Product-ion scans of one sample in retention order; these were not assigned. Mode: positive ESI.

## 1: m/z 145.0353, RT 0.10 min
56.965:40 62.930:10 71.049:23 84.960:999 85.029:19 85.963:18 86.956:10 97.008:39 98.097:17 99.044:51 102.970:269 104.009:13 116.972:10 120.981:156 121.966:62 122.019:532 126.972:12 127.039:16 134.012:11 138.991:17

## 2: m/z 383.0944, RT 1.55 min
69.065:46 70.066:140 72.081:85 74.061:76 84.081:80 85.029:46 86.097:77 153.140:52 171.102:138 187.109:66 247.796:58 383.094:999

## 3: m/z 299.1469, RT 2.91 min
55.055:126 70.065:241 71.049:274 81.070:141 83.049:97 84.081:92 85.065:111 86.097:142 95.049:164 95.086:142 97.065:127 99.044:200 101.060:104 105.070:92 107.086:116 109.065:142 109.101:100 111.080:120 123.080:150 125.096:102 127.112:210 133.101:152 135.081:122 137.096:99 149.096:110 153.091:93 155.107:136 179.107:94 183.102:108 195.102:119 221.154:106 229.075:168 245.155:111 263.165:181 275.081:181 299.145:999

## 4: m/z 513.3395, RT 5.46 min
67.054:650 69.070:436 71.049:308 79.054:394 81.070:904 89.060:304 93.070:734 95.085:999 97.065:319 99.044:511 99.080:364 105.070:432 107.085:581 109.101:573 111.080:354 119.085:473 121.065:361 121.101:463 123.080:374 125.096:442 131.085:374 133.101:525 135.081:520 145.102:294 147.117:383 149.097:534 159.117:418 161.133:372 171.116:312 173.132:310 201.127:294 219.138:394 221.153:504 329.210:378 445.224:672 459.311:350

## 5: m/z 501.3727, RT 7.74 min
57.070:73 69.070:63 71.086:94 83.086:74 95.085:122 97.101:66 117.879:57 119.086:70 121.065:70 121.100:64 130.018:61 133.086:90 223.024:92 241.036:74 314.950:61 375.228:68 477.249:69 501.370:999

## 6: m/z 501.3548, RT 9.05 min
50.293:33 57.237:35 57.824:34 135.193:43 145.055:41 250.511:40 375.287:719 501.355:999

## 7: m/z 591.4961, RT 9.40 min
59.050:146 75.933:80 212.011:83 591.493:999

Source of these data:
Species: Homo sapiens
MS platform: Q Exactive
Preparation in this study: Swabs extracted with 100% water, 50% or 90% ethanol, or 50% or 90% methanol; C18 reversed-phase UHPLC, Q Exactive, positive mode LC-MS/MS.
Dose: 10 mg feces
Material: feces
Method: C18 RP-UHPLC Q Exactive positive
Project: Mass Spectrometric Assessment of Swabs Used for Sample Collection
